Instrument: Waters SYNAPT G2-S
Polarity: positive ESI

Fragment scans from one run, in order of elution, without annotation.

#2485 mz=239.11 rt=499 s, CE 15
Big peaks, >50%: m/z 137.05
Mid-size peaks, 10-50%: m/z 89.07 / 114.97 / 120.09 / 135.07 / 148.09 / 149.03 / 151.05 / 159.08 / 159.68 / 197.05 / 206.36 / 211.09 / 222.14

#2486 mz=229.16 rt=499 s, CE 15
Big peaks, >50%: m/z 229.16
Mid-size peaks, 10-50%: m/z 126.94 / 130.94 / 155.10 / 164.93 / 194.97 / 220.51
Small peaks, <10%: m/z 69.05 / 78.14 / 157.11 / 158.08 / 159.09 / 171.96 / 190.19

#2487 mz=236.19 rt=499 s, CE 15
Big peaks, >50%: m/z 195.05
Mid-size peaks, 10-50%: m/z 87.07 / 89.05 / 133.06 / 137.05 / 177.03 / 179.05 / 196.05
Small peaks, <10%: m/z 59.04 / 91.06 / 104.08 / 115.10 / 197.05 / 213.06

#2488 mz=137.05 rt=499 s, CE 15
Big peaks, >50%: m/z 124.03 / 137.12
Mid-size peaks, 10-50%: m/z 81.74 / 88.56 / 91.06

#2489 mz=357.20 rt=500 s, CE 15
Big peaks, >50%: m/z 179.05 / 195.05
Mid-size peaks, 10-50%: m/z 75.03 / 101.07 / 119.01 / 121.00 / 121.02 / 173.13 / 180.05 / 197.06 / 198.96 / 237.10 / 295.03
Small peaks, <10%: m/z 137.02

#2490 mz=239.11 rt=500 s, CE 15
Big peaks, >50%: m/z 137.05
Mid-size peaks, 10-50%: m/z 73.90 / 93.08 / 107.99 / 117.10 / 135.04 / 151.07 / 166.53 / 167.99 / 194.98 / 196.13 / 197.04 / 197.11 / 198.06

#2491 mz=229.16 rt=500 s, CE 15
Big peaks, >50%: m/z 229.16
Mid-size peaks, 10-50%: m/z 171.97 / 194.98
Small peaks, <10%: m/z 123.06 / 130.94 / 149.06 / 172.13 / 172.95 / 175.15 / 177.00 / 180.05 / 189.98 / 192.99 / 215.10

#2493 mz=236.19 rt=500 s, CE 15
Big peaks, >50%: m/z 195.04
Mid-size peaks, 10-50%: m/z 53.65 / 87.07 / 104.98 / 115.10 / 121.24 / 142.85 / 153.47 / 160.63 / 177.03 / 205.94 / 207.09 / 207.82 / 223.54

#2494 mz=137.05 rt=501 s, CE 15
Big peaks, >50%: m/z 57.77 / 72.94 / 137.06
Mid-size peaks, 10-50%: m/z 62.60 / 81.15 / 95.09 / 97.36 / 98.97 / 105.67 / 108.59 / 117.06 / 119.04 / 121.04 / 137.05

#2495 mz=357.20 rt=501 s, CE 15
Big peaks, >50%: m/z 179.05
Mid-size peaks, 10-50%: m/z 91.06 / 119.01 / 119.10 / 120.01 / 176.95 / 180.05 / 181.04 / 195.05 / 237.09 / 268.10 / 295.04
Small peaks, <10%: m/z 197.06 / 198.96

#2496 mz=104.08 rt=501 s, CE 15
Big peaks, >50%: m/z 58.27 / 91.06
Mid-size peaks, 10-50%: m/z 50.30 / 79.50

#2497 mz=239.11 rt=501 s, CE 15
Big peaks, >50%: m/z 137.05
Mid-size peaks, 10-50%: m/z 77.04 / 115.06 / 119.01 / 139.05 / 141.36 / 154.94 / 157.12 / 165.09 / 182.96 / 184.09 / 192.99 / 195.06 / 195.07

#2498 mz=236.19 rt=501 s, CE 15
Big peaks, >50%: m/z 195.05
Mid-size peaks, 10-50%: m/z 87.07 / 89.05 / 115.10 / 137.05 / 171.14 / 196.05 / 197.04 / 213.06
Small peaks, <10%: m/z 61.01 / 104.08 / 177.03 / 178.98 / 236.19

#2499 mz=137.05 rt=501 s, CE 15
Big peaks, >50%: m/z 65.04 / 93.07 / 112.42 / 119.04 / 122.02 / 129.61
Mid-size peaks, 10-50%: m/z 78.01

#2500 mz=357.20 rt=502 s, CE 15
Big peaks, >50%: m/z 119.01 / 179.05
Mid-size peaks, 10-50%: m/z 75.03 / 121.02 / 137.02 / 195.04 / 197.06
Small peaks, <10%: m/z 135.08 / 137.05 / 160.01 / 180.05 / 214.06 / 219.09 / 295.04

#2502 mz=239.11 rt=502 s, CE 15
Big peaks, >50%: m/z 137.05
Mid-size peaks, 10-50%: m/z 61.03 / 76.04 / 91.06 / 104.95 / 138.05 / 153.39 / 176.13 / 178.98 / 182.15 / 196.09 / 196.12 / 199.12 / 227.11

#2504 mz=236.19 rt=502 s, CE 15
Big peaks, >50%: m/z 195.04
Mid-size peaks, 10-50%: m/z 73.21 / 75.22 / 84.09 / 87.07 / 89.05 / 102.44 / 115.07 / 115.10 / 127.22 / 142.46 / 165.00 / 196.05 / 197.04

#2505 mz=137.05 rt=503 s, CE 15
Big peaks, >50%: m/z 64.56 / 92.48 / 114.92 / 125.08
Mid-size peaks, 10-50%: m/z 58.58 / 61.35 / 84.19 / 84.33 / 91.06 / 121.02 / 121.05 / 122.24 / 126.88 / 137.05

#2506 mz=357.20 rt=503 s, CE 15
Big peaks, >50%: m/z 119.01 / 179.05 / 195.04
Mid-size peaks, 10-50%: m/z 180.05 / 245.42 / 255.09 / 277.03 / 330.66
Small peaks, <10%: m/z 86.58 / 137.02 / 181.05 / 197.06 / 213.06 / 295.04

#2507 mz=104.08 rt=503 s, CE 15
Big peaks, >50%: m/z 78.83
Mid-size peaks, 10-50%: m/z 69.27

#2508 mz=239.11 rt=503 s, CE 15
Big peaks, >50%: m/z 137.05 / 197.04 / 201.11
Mid-size peaks, 10-50%: m/z 87.20 / 91.06 / 156.53 / 161.04 / 165.93 / 166.99 / 173.11 / 181.05 / 194.20 / 197.03 / 239.11

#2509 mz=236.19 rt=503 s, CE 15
Big peaks, >50%: m/z 195.04
Mid-size peaks, 10-50%: m/z 87.07 / 89.05 / 91.06 / 104.08 / 115.10 / 137.05 / 196.05 / 197.04
Small peaks, <10%: m/z 151.07 / 156.03 / 177.03 / 213.06 / 236.19

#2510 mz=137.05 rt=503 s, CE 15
Big peaks, >50%: m/z 124.53 / 125.53
Mid-size peaks, 10-50%: m/z 63.03 / 77.27 / 91.06 / 95.36 / 98.97 / 119.04

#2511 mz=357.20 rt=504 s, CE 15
Big peaks, >50%: m/z 179.05 / 195.04
Mid-size peaks, 10-50%: m/z 91.06 / 119.01 / 119.10 / 121.02 / 137.02 / 180.05 / 209.61 / 219.08 / 237.09 / 254.24 / 255.09 / 295.04

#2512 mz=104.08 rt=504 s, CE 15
Big peaks, >50%: m/z 77.04 / 79.23

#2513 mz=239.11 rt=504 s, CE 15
Big peaks, >50%: m/z 91.06 / 134.00 / 137.06 / 194.98 / 197.03 / 197.04
Mid-size peaks, 10-50%: m/z 117.10 / 121.10 / 135.00 / 136.99 / 137.05 / 164.06 / 189.12 / 209.08

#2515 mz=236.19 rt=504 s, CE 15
Big peaks, >50%: m/z 195.04
Mid-size peaks, 10-50%: m/z 87.07 / 88.11 / 89.05 / 101.56 / 104.08 / 115.10 / 123.04 / 131.04 / 137.05 / 159.29 / 175.29 / 196.05 / 208.13

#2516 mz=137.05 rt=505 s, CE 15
Big peaks, >50%: m/z 137.05
Mid-size peaks, 10-50%: m/z 55.14 / 62.37 / 73.04 / 85.19 / 91.06 / 94.24 / 97.46 / 107.06
Small peaks, <10%: m/z 67.21 / 70.62 / 88.86 / 120.57

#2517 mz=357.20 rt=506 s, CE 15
Big peaks, >50%: m/z 179.05 / 295.04
Mid-size peaks, 10-50%: m/z 176.95 / 179.04 / 193.07 / 194.07 / 195.05 / 196.05 / 205.04 / 221.10 / 237.10 / 252.96 / 254.23 / 255.09

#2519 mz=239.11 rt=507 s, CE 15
Big peaks, >50%: m/z 137.05 / 197.04
Mid-size peaks, 10-50%: m/z 117.10 / 136.00 / 153.02 / 158.08 / 167.12 / 177.99 / 178.97 / 179.05 / 181.04 / 194.97 / 204.10 / 235.03

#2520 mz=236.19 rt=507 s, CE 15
Big peaks, >50%: m/z 195.04
Mid-size peaks, 10-50%: m/z 87.07 / 89.05 / 115.10 / 137.05 / 196.05 / 213.06
Small peaks, <10%: m/z 59.03 / 104.08 / 131.04 / 151.07 / 171.13 / 177.03 / 197.04

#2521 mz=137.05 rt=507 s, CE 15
Big peaks, >50%: m/z 137.05
Mid-size peaks, 10-50%: m/z 77.01 / 95.09 / 96.06 / 137.06

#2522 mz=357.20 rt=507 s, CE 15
Big peaks, >50%: m/z 179.05
Mid-size peaks, 10-50%: m/z 119.01 / 135.07 / 137.02 / 180.05 / 193.07 / 195.05 / 197.06 / 197.06 / 256.09 / 277.03 / 295.04
Small peaks, <10%: m/z 121.02 / 213.06

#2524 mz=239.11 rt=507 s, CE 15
Big peaks, >50%: m/z 137.05 / 178.98 / 196.19 / 197.04 / 198.07
Mid-size peaks, 10-50%: m/z 78.01 / 137.08 / 149.10 / 159.03 / 179.03 / 180.19 / 182.96 / 196.98 / 223.07

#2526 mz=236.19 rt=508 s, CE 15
Big peaks, >50%: m/z 195.04
Mid-size peaks, 10-50%: m/z 61.02 / 87.07 / 104.08 / 115.10 / 123.69 / 126.49 / 137.05 / 177.03 / 195.05 / 196.04 / 197.04 / 213.06
Small peaks, <10%: m/z 118.90

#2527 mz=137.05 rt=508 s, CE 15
Big peaks, >50%: m/z 137.05
Mid-size peaks, 10-50%: m/z 91.06 / 94.08 / 99.41 / 118.79 / 121.11 / 129.01 / 134.15
Small peaks, <10%: m/z 79.06 / 98.97 / 122.33

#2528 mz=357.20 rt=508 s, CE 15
Big peaks, >50%: m/z 179.05
Mid-size peaks, 10-50%: m/z 119.01 / 121.02 / 121.03 / 137.02 / 180.05 / 193.07 / 195.05 / 196.05 / 219.53 / 255.09 / 295.04 / 295.04 / 324.67

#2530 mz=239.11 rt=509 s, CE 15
Big peaks, >50%: m/z 137.05 / 138.53 / 197.04
Mid-size peaks, 10-50%: m/z 124.00 / 125.00 / 137.02 / 138.06 / 153.08 / 164.96 / 166.99 / 167.07 / 193.00 / 195.98 / 212.10

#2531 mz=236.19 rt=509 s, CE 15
Big peaks, >50%: m/z 195.04
Mid-size peaks, 10-50%: m/z 87.07 / 104.08 / 196.04 / 197.04 / 213.06
Small peaks, <10%: m/z 89.05 / 114.99 / 117.08 / 123.00 / 133.06 / 137.05 / 177.03 / 197.02

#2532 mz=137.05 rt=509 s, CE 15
Big peaks, >50%: m/z 66.64 / 115.06 / 137.05
Mid-size peaks, 10-50%: m/z 78.09 / 114.38 / 119.01

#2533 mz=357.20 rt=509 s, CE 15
Big peaks, >50%: m/z 179.05
Mid-size peaks, 10-50%: m/z 119.01 / 121.02 / 180.05 / 195.04 / 195.05 / 196.05 / 198.06 / 277.03 / 295.03
Small peaks, <10%: m/z 135.07 / 219.08 / 221.10 / 340.19

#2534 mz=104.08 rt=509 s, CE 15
Big peaks, >50%: m/z 58.87

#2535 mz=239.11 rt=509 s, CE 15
Big peaks, >50%: m/z 137.05 / 197.04
Mid-size peaks, 10-50%: m/z 91.06 / 93.07 / 106.07 / 107.04 / 171.57 / 178.54 / 179.47 / 180.99 / 193.00 / 195.04 / 205.18 / 239.18

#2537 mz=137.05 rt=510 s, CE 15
Big peaks, >50%: m/z 57.82 / 65.61 / 76.08 / 85.95 / 99.10 / 117.52 / 125.17
Mid-size peaks, 10-50%: m/z 52.64 / 59.05 / 71.84 / 89.83 / 98.38 / 100.29 / 137.05

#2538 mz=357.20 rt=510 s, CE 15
Big peaks, >50%: m/z 179.05
Mid-size peaks, 10-50%: m/z 119.01 / 121.02 / 137.02 / 176.95 / 193.06 / 195.04 / 197.06 / 255.09 / 280.28 / 293.06 / 295.04 / 299.44 / 347.16

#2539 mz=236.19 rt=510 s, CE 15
Big peaks, >50%: m/z 195.05
Mid-size peaks, 10-50%: m/z 179.05 / 196.05 / 197.04
Small peaks, <10%: m/z 87.07 / 119.04 / 133.06 / 137.05 / 151.07 / 177.03 / 178.98 / 197.03

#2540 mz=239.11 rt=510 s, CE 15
Big peaks, >50%: m/z 137.05 / 142.95
Mid-size peaks, 10-50%: m/z 77.01 / 91.06 / 135.00 / 153.02 / 160.11 / 174.98 / 178.98 / 179.05 / 195.04 / 197.02 / 197.04 / 198.03

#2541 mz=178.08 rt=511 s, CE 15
Big peaks, >50%: m/z 137.05
Mid-size peaks, 10-50%: m/z 138.05
Small peaks, <10%: m/z 119.04 / 139.05

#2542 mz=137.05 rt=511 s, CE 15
Big peaks, >50%: m/z 106.12 / 120.99 / 121.11 / 137.05
Mid-size peaks, 10-50%: m/z 57.94 / 77.01 / 91.06 / 101.30 / 119.01 / 120.11

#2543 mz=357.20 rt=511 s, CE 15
Big peaks, >50%: m/z 179.05
Mid-size peaks, 10-50%: m/z 119.01 / 120.99 / 137.02 / 195.04 / 196.05 / 196.97 / 197.06 / 255.09 / 277.02 / 295.03
Small peaks, <10%: m/z 121.02 / 135.07 / 219.08

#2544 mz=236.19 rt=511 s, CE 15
Big peaks, >50%: m/z 195.04
Mid-size peaks, 10-50%: m/z 104.99 / 137.05 / 196.05 / 213.06
Small peaks, <10%: m/z 117.08 / 131.04 / 133.06 / 144.02 / 177.03 / 179.05 / 197.04 / 198.08

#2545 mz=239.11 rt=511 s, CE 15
Big peaks, >50%: m/z 73.02 / 137.05
Mid-size peaks, 10-50%: m/z 86.10 / 91.06 / 128.07 / 135.00 / 135.01 / 135.08 / 139.05 / 154.09 / 175.13 / 192.99 / 198.06 / 211.00

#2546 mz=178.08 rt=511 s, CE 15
Big peaks, >50%: m/z 137.05
Mid-size peaks, 10-50%: m/z 138.05
Small peaks, <10%: m/z 77.01 / 119.04

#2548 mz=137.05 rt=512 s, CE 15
Big peaks, >50%: m/z 66.04 / 69.80 / 81.96 / 90.52 / 121.48
Mid-size peaks, 10-50%: m/z 52.90 / 62.43 / 66.54 / 91.89 / 101.13 / 104.68 / 116.72 / 118.03 / 124.68

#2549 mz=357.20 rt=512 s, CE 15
Big peaks, >50%: m/z 179.05
Mid-size peaks, 10-50%: m/z 119.01 / 180.05 / 194.43 / 195.04 / 255.09 / 274.82 / 295.04
Small peaks, <10%: m/z 197.06 / 222.01 / 247.45 / 254.24 / 277.02 / 291.84

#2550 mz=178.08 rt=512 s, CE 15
Big peaks, >50%: m/z 137.05
Small peaks, <10%: m/z 77.01 / 91.06 / 119.04 / 138.05 / 138.06

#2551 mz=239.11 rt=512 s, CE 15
Big peaks, >50%: m/z 137.05
Mid-size peaks, 10-50%: m/z 119.01 / 136.09 / 138.05 / 170.74 / 174.97 / 182.12 / 185.13 / 188.89 / 193.00 / 194.97 / 197.02 / 197.04 / 199.00

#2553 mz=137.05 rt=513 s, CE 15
Big peaks, >50%: m/z 137.05
Mid-size peaks, 10-50%: m/z 77.01 / 98.97 / 119.08
Small peaks, <10%: m/z 91.31 / 96.97

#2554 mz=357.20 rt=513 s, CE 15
Big peaks, >50%: m/z 179.05
Mid-size peaks, 10-50%: m/z 75.03 / 119.01 / 121.02 / 122.02 / 180.05 / 181.05 / 193.07 / 195.04 / 196.05 / 219.08 / 237.09 / 255.09
Small peaks, <10%: m/z 137.05

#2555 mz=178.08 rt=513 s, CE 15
Big peaks, >50%: m/z 137.05
Mid-size peaks, 10-50%: m/z 138.05
Small peaks, <10%: m/z 77.01 / 119.04

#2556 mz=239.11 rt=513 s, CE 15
Big peaks, >50%: m/z 137.05 / 197.02 / 197.04
Mid-size peaks, 10-50%: m/z 102.79 / 107.00 / 128.01 / 138.05 / 153.02 / 178.98 / 179.05 / 181.03 / 181.06 / 195.04 / 197.36

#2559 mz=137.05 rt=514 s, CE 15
Big peaks, >50%: m/z 72.77 / 73.30
Mid-size peaks, 10-50%: m/z 51.65 / 56.75 / 60.62 / 60.75 / 67.37 / 73.11 / 82.87 / 92.44 / 103.16 / 106.97 / 114.39 / 123.33

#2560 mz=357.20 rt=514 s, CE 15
Big peaks, >50%: m/z 179.05 / 195.05
Mid-size peaks, 10-50%: m/z 119.01 / 121.02 / 137.02 / 180.05 / 197.06 / 219.08 / 237.10 / 255.09 / 277.03 / 294.14 / 295.04 / 342.28

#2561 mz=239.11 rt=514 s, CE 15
Big peaks, >50%: m/z 137.05 / 163.37
Mid-size peaks, 10-50%: m/z 66.76 / 107.08 / 125.00 / 148.04 / 166.99 / 179.03 / 179.31 / 197.03 / 197.04 / 198.05 / 208.42 / 239.15

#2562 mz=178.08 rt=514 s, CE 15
Big peaks, >50%: m/z 137.05
Mid-size peaks, 10-50%: m/z 138.06
Small peaks, <10%: m/z 77.01 / 91.06

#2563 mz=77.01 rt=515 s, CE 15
Big peaks, >50%: m/z 52.01 / 52.67
Mid-size peaks, 10-50%: m/z 57.13

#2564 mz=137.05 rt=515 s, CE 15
Big peaks, >50%: m/z 67.06 / 71.96 / 91.06 / 98.97 / 119.04 / 137.02 / 137.05
Mid-size peaks, 10-50%: m/z 73.57 / 96.09 / 111.95

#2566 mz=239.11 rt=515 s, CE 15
Big peaks, >50%: m/z 137.05 / 192.99
Mid-size peaks, 10-50%: m/z 106.08 / 111.80 / 135.07 / 144.05 / 154.01 / 155.06 / 155.10 / 168.12 / 179.05 / 179.98 / 194.08 / 196.05

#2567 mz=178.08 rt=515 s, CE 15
Big peaks, >50%: m/z 137.05
Mid-size peaks, 10-50%: m/z 138.05
Small peaks, <10%: m/z 77.01 / 91.06

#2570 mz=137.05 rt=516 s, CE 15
Big peaks, >50%: m/z 56.46 / 78.55 / 94.46 / 133.09
Mid-size peaks, 10-50%: m/z 56.60 / 62.66 / 75.72 / 78.85 / 81.85 / 83.44 / 85.87 / 103.90 / 114.21 / 123.59

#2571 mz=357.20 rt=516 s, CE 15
Big peaks, >50%: m/z 179.05 / 195.04
Mid-size peaks, 10-50%: m/z 75.03 / 119.01 / 121.02 / 180.05 / 180.05 / 181.05 / 196.05 / 197.06 / 237.09 / 255.09 / 295.04
Small peaks, <10%: m/z 349.53

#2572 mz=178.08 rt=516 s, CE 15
Big peaks, >50%: m/z 137.05
Mid-size peaks, 10-50%: m/z 138.05

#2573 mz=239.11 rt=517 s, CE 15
Big peaks, >50%: m/z 137.05
Mid-size peaks, 10-50%: m/z 91.06 / 119.04 / 133.11 / 136.09 / 153.02 / 161.00 / 162.97 / 178.06 / 179.98 / 180.97 / 197.02 / 197.04 / 211.08

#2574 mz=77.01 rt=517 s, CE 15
Big peaks, >50%: m/z 64.63

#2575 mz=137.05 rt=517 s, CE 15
Big peaks, >50%: m/z 98.97 / 119.04 / 137.06
Mid-size peaks, 10-50%: m/z 51.40 / 77.01 / 85.15 / 124.03

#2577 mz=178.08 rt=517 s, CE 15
Big peaks, >50%: m/z 137.05
Mid-size peaks, 10-50%: m/z 138.05
Small peaks, <10%: m/z 77.01 / 91.06 / 139.05

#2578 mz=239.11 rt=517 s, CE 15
Big peaks, >50%: m/z 137.05 / 197.04
Mid-size peaks, 10-50%: m/z 121.03 / 127.06 / 135.00 / 138.06 / 153.01 / 178.98 / 179.03 / 179.05 / 179.98 / 193.00 / 197.95 / 199.04

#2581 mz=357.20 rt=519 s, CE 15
Big peaks, >50%: m/z 179.05
Mid-size peaks, 10-50%: m/z 61.10 / 66.59 / 109.18 / 118.69 / 119.01 / 121.02 / 123.47 / 165.58 / 179.04 / 195.04 / 197.06 / 255.08 / 347.03

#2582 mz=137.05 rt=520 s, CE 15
Big peaks, >50%: m/z 91.06 / 98.99 / 116.79 / 137.05
Mid-size peaks, 10-50%: m/z 75.28 / 115.06 / 120.99

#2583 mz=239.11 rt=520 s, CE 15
Big peaks, >50%: m/z 104.99 / 106.01 / 119.01 / 137.05 / 180.05 / 193.00 / 193.16 / 194.98
Mid-size peaks, 10-50%: m/z 91.06 / 125.44 / 144.10 / 178.98 / 197.04 / 197.05

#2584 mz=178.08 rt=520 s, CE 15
Big peaks, >50%: m/z 137.05
Mid-size peaks, 10-50%: m/z 138.05
Small peaks, <10%: m/z 77.01 / 119.04

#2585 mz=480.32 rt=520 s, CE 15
Big peaks, >50%: m/z 126.03 / 292.99 / 462.31
Mid-size peaks, 10-50%: m/z 91.06 / 159.13 / 161.14 / 173.15 / 177.14 / 199.16 / 319.27 / 337.28 / 355.30 / 415.08 / 480.31

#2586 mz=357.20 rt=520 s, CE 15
Big peaks, >50%: m/z 179.05 / 195.04
Mid-size peaks, 10-50%: m/z 119.01 / 121.02 / 185.47 / 197.06 / 219.09 / 295.04
Small peaks, <10%: m/z 119.09 / 137.02 / 181.05 / 196.05 / 213.06 / 255.08

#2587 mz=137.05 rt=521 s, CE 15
Big peaks, >50%: m/z 137.05
Mid-size peaks, 10-50%: m/z 93.02 / 96.97 / 110.10 / 119.04 / 135.03

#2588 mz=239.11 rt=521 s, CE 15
Big peaks, >50%: m/z 137.05
Mid-size peaks, 10-50%: m/z 75.03 / 91.06 / 115.06 / 123.09 / 123.99 / 138.05 / 147.02 / 156.05 / 168.07 / 179.05 / 193.00 / 197.04 / 215.03

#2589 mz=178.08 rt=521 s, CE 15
Big peaks, >50%: m/z 137.05
Small peaks, <10%: m/z 77.01 / 119.04 / 138.05

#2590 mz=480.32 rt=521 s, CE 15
Big peaks, >50%: m/z 126.03 / 362.20 / 462.30
Mid-size peaks, 10-50%: m/z 161.14 / 180.99 / 185.14 / 185.15 / 191.16 / 200.17 / 208.08 / 337.28 / 338.28 / 355.29 / 480.32

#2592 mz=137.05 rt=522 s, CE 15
Big peaks, >50%: m/z 52.42 / 59.61 / 74.35 / 93.02 / 124.45
Mid-size peaks, 10-50%: m/z 53.58 / 53.90 / 65.63 / 89.30 / 89.39 / 92.93 / 94.96 / 99.76 / 127.47

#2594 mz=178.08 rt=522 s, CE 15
Big peaks, >50%: m/z 137.05
Small peaks, <10%: m/z 77.01 / 138.05

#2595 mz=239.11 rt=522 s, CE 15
Big peaks, >50%: m/z 137.05
Mid-size peaks, 10-50%: m/z 91.06 / 111.10 / 119.01 / 171.08 / 178.98 / 179.05 / 179.98 / 180.05 / 182.03 / 195.05 / 197.04 / 198.02 / 213.06

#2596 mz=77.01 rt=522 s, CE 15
Big peaks, >50%: m/z 56.18 / 72.73
